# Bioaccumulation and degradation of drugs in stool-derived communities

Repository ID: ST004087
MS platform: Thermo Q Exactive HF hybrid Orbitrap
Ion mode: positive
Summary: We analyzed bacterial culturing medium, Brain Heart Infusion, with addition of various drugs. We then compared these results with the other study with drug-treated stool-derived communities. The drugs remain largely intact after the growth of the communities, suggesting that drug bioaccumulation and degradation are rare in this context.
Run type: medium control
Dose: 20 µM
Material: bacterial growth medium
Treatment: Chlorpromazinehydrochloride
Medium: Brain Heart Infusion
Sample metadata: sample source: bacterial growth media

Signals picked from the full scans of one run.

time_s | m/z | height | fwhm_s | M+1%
132 | 428.250 | 1.2e6 | 2 | -
132 | 88.076 | 1.2e6 | 2 | -
132 | 258.134 | 9.5e5 | 3 | -
132 | 259.129 | 9.1e5 | 2 | -
132 | 355.161 | 9.0e5 | 2 | -
132 | 185.092 | 8.0e5 | 2 | -
132 | 358.208 | 7.5e5 | 2 | -
132 | 145.134 | 6.7e5 | 2 | -
132 | 172.956 | 6.4e5 | 3 | -
132 | 135.030 | 5.8e5 | 2 | -
132 | 250.119 | 5.5e5 | 3 | -
132 | 150.058 | 5.1e5 | 5 | -
132 | 123.055 | 4.5e5 | 6 | -
132 | 504.291 | 4.1e5 | 2 | -
132 | 314.207 | 4.1e5 | 2 | -
132 | 415.219 | 3.9e5 | 4 | -
132 | 228.134 | 3.9e5 | 2 | -
133 | 689.435 | 2.7e6 | 4 | 43
133 | 404.133 | 2.3e6 | 2 | 22
133 | 140.082 | 1.0e6 | 2 | -
133 | 429.234 | 8.8e5 | 2 | -
133 | 189.123 | 5.4e5 | 3 | -
133 | 232.129 | 5.3e5 | 3 | -
133 | 279.668 | 4.5e5 | 2 | -
133 | 273.156 | 3.4e5 | 2 | -
133 | 358.143 | 2.0e6 | 4 | -
133 | 235.075 | 1.6e6 | 4 | -
133 | 225.123 | 1.4e6 | 3 | -
133 | 484.313 | 1.1e6 | 2 | 27
133 | 302.171 | 7.9e5 | 3 | -
133 | 193.097 | 6.7e5 | 2 | -
133 | 653.339 | 6.0e5 | 2 | -
133 | 199.108 | 5.9e5 | 4 | -
133 | 132.572 | 4.8e5 | 2 | -
133 | 236.059 | 4.4e5 | 5 | -
133 | 318.166 | 4.0e5 | 5 | -
133 | 516.286 | 3.7e5 | 2 | -
133 | 132.575 | 3.6e5 | 2 | -
134 | 344.182 | 2.8e6 | 2 | 13
134 | 233.103 | 2.0e6 | 2 | -
134 | 345.221 | 1.5e6 | 3 | 42
134 | 203.129 | 1.2e6 | 2 | -
134 | 317.182 | 9.3e5 | 3 | -
134 | 291.134 | 5.0e5 | 2 | -
134 | 265.652 | 4.8e5 | 2 | -
134 | 183.076 | 3.9e5 | 3 | -
134 | 495.769 | 3.4e5 | 2 | -
134 | 343.188 | 3.2e6 | 2 | 15
134 | 338.182 | 2.2e6 | 2 | 14
134 | 419.232 | 1.9e6 | 2 | 22
134 | 232.168 | 7.9e5 | 5 | -
134 | 228.123 | 6.9e5 | 2 | -
134 | 162.076 | 6.7e5 | 4 | -
134 | 136.076 | 3.5e5 | 4 | -
134 | 272.124 | 3.3e5 | 2 | -
134 | 713.067 | 3.1e6 | 2 | 10
134 | 711.070 | 2.8e6 | 2 | -
134 | 329.150 | 1.1e6 | 2 | -
134 | 474.235 | 7.8e5 | 3 | -
134 | 719.058 | 5.3e5 | 2 | -
134 | 338.050 | 5.3e5 | 2 | -
134 | 226.119 | 5.2e5 | 2 | -
134 | 340.047 | 4.5e5 | 2 | -
134 | 288.135 | 4.0e5 | 2 | -
134 | 501.055 | 3.5e5 | 2 | -
135 | 709.073 | 1.3e6 | 2 | -
135 | 717.061 | 1.3e6 | 2 | -
135 | 279.098 | 1.0e6 | 2 | -
135 | 157.108 | 9.5e5 | 3 | -
135 | 229.083 | 6.8e5 | 2 | -
135 | 334.140 | 6.1e5 | 2 | -
135 | 446.054 | 5.0e5 | 2 | -
135 | 63.790 | 4.8e5 | 2 | -
135 | 707.075 | 4.6e5 | 2 | -
135 | 444.057 | 4.3e5 | 2 | -
135 | 552.061 | 3.3e5 | 2 | -
135 | 202.082 | 2.5e6 | 2 | -
135 | 132.066 | 2.5e6 | 3 | -
135 | 247.108 | 1.7e6 | 2 | 15
135 | 146.081 | 1.5e6 | 2 | -
135 | 185.056 | 9.4e5 | 2 | -
135 | 496.276 | 4.2e5 | 3 | -
135 | 174.076 | 3.4e5 | 2 | -
136 | 160.108 | 2.3e6 | 3 | -
136 | 336.192 | 1.6e6 | 4 | -
136 | 375.191 | 1.2e6 | 2 | -
136 | 159.124 | 8.8e5 | 2 | -
136 | 371.193 | 7.2e5 | 2 | -
136 | 332.127 | 5.7e5 | 2 | -
136 | 167.118 | 4.6e5 | 2 | -
136 | 213.087 | 4.3e5 | 2 | -
136 | 130.050 | 4.0e5 | 5 | -
136 | 180.102 | 4.0e5 | 2 | -
136 | 216.098 | 4.6e6 | 3 | -
136 | 141.102 | 3.9e6 | 2 | -
136 | 273.192 | 2.0e6 | 2 | -
136 | 196.097 | 2.0e6 | 3 | -
136 | 210.101 | 1.8e6 | 2 | -
136 | 167.082 | 1.3e6 | 2 | -
136 | 195.106 | 1.2e6 | 2 | -
